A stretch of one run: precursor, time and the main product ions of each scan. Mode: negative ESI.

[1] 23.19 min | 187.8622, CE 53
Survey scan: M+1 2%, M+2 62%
61.9884   100
141.8696   64
159.8803   43
187.8620   7

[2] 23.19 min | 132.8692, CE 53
132.8692   100
68.9958   60
102.9906   12
68.9931   11
50.9608   11

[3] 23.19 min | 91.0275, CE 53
68.3310   100
70.8152   88
59.8512   82

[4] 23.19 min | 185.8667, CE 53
61.9884   100
139.8744   49
157.8849   42
91.9936   16
91.9889   13
68.0621   10
166.9841   10
76.9989   9
149.9183   9

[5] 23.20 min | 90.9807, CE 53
75.2108   100
52.6573   96
74.6679   96
52.3769   85
50.4844   77

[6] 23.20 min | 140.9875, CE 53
91.9886   100
91.9933   72
62.0233   61
99.9654   58
68.9018   56

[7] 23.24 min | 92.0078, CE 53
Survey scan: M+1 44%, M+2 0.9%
86.7211   100
61.5966   90
73.1259   83
56.9212   76

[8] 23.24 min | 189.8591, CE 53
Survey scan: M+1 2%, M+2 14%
61.9884   100
143.8666   58
161.8773   40
189.8593   6

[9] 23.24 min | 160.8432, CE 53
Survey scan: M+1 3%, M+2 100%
160.8434   100
108.4105   3
95.9740   3
77.7790   3
144.5257   3
66.7188   3
64.3997   3
51.8021   3
56.2128   3
52.3859   2

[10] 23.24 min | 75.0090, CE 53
75.0091   100
59.4699   11
52.9320   11
54.7122   10
53.9141   9
50.8425   9

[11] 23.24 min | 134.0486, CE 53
134.0484   100
107.0379   31
57.9642   20
59.0697   17

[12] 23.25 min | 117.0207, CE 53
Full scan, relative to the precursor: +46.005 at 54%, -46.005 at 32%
73.0298   100
99.9271   25
109.0269   17
91.9270   15

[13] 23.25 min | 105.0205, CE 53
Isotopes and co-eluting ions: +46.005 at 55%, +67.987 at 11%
59.0139   100
86.7261   13
52.6053   11
50.0778   11
72.5975   10
73.9903   10
103.1484   10
53.4222   9

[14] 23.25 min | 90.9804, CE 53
54.6533   100
88.6763   98
67.7593   94
60.1352   86
70.2203   82

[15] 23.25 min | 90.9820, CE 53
65.0195   100
53.8550   97
64.4326   95
65.2029   92
66.6748   82

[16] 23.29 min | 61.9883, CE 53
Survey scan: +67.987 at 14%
61.9884   100

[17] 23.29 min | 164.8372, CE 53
164.8378   100
78.9596   17
119.0815   16
92.0516   15
82.8659   15

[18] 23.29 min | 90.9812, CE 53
86.1031   100
61.1791   88
70.0177   88

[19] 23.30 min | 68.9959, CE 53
53.1191   100
58.1632   95

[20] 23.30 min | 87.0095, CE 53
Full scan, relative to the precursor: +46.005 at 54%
87.0096   100
57.7548   78
74.3921   70

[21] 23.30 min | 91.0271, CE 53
83.2491   100
71.0368   97
60.7516   89

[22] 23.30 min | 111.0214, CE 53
111.0219   100
68.4810   36
54.1804   36
66.5421   36
61.9384   35
65.6305   35
81.7271   34
67.1561   32

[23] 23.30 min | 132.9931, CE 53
68.9959   100
71.0142   33
112.0533   18
111.9945   17
67.8870   15

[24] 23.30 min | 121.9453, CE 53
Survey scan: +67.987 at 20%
61.9884   100
94.0307   37
61.9858   18

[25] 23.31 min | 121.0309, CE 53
121.0310   100
91.9930   32
62.1299   27
96.5927   27
87.7872   26
66.9673   26
93.4027   25
50.4241   24
55.2747   24

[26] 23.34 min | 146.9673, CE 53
61.9884   100

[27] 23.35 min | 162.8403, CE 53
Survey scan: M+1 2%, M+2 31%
162.8406   100
61.9885   12
114.4376   2
67.2938   2
51.8396   2

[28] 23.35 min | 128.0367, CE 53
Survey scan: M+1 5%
128.0368   100
91.2775   10
72.5620   10
69.2073   9
100.5246   9
82.1374   9
70.8571   8
111.7209   8

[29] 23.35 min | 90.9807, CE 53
86.9106   100
69.4900   87
55.1899   83

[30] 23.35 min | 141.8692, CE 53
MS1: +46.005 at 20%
91.9911   100
58.1762   43
88.6528   40
65.3123   31

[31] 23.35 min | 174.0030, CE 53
61.9884   100
91.9931   10
159.1875   7
85.1331   6
104.1666   6
64.1613   6
100.6334   6
80.5039   6
120.5117   6
76.2057   5
80.6234   5

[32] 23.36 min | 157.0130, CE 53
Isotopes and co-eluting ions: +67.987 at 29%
89.0249   100
91.9896   52
91.9732   38
52.9716   29

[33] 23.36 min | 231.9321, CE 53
61.9885   100
91.9920   31
99.9271   28
222.8015   20
69.0690   16
195.0785   13
185.2134   13

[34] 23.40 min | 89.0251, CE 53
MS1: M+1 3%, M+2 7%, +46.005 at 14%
89.0253   100
71.0143   3
73.2479   2
75.9500   2
81.7847   2
56.3064   2

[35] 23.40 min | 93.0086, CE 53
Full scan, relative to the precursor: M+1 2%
89.6669   100
60.0341   100
54.0849   95
54.5919   84

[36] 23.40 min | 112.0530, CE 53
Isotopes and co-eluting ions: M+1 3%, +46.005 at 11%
112.0531   100
91.9886   6
57.2129   5
75.2283   4
50.1774   4
53.9728   4

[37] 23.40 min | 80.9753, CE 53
74.8406   100
52.7947   83
56.0401   80

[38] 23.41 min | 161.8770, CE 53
143.8675   100
161.8770   78
65.9108   35
74.9950   30

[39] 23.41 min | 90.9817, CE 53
88.3509   100
76.8802   98
80.4945   85
76.9283   81
50.6243   80

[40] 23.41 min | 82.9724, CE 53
57.0624   100
63.8870   99
53.9288   84

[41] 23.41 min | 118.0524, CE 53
91.9902   100
74.0252   78
72.0094   55
85.9984   41

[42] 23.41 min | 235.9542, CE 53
61.9883   100
91.9920   13
152.1319   9
68.0274   9
161.8202   8

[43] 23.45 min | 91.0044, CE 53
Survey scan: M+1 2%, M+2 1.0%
88.3417   100
50.6050   92
60.8695   92

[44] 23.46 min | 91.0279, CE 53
84.2736   100
70.7782   97
88.5274   95
80.2464   85
54.6227   85
55.7820   77

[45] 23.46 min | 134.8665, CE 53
92.0264   100
134.8673   70
65.0147   42
89.0253   20
66.0099   14
87.8625   9

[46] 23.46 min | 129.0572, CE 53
84.9437   100
91.9934   24
124.0110   23
109.0385   19
76.0092   19
126.1553   19

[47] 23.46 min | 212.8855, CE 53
120.9005   100
61.9885   71
57.9755   19
151.1674   19
128.9305   17

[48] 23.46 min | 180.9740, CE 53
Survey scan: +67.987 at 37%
92.9210   100
135.0332   76
91.9908   72
59.1499   62
50.4800   60

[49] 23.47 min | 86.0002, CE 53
86.0002   100
73.0189   29
61.8477   26
73.6799   26
62.5985   25
57.7848   25
54.6638   24
79.7238   23
68.5160   23
67.5720   22
50.5338   20

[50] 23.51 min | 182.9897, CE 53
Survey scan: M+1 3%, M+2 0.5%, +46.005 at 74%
68.9960   100
112.9872   25

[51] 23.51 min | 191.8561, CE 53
61.9884   100
145.8639   48
163.8741   28
184.8769   6

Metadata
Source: Mus musculus
Acquired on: Thermo Q Exactive Orbitrap
Time: 4 h after injection
Material: duodenum intestinal content
Treatment: vehicle (saline)
Sample: treatment group: Vehicle; chromatography: HILIC; Merck SeQuant ZIC-HILIC (150 x 2.1 mm, 5 µm); sample source: Intestinal content
Study: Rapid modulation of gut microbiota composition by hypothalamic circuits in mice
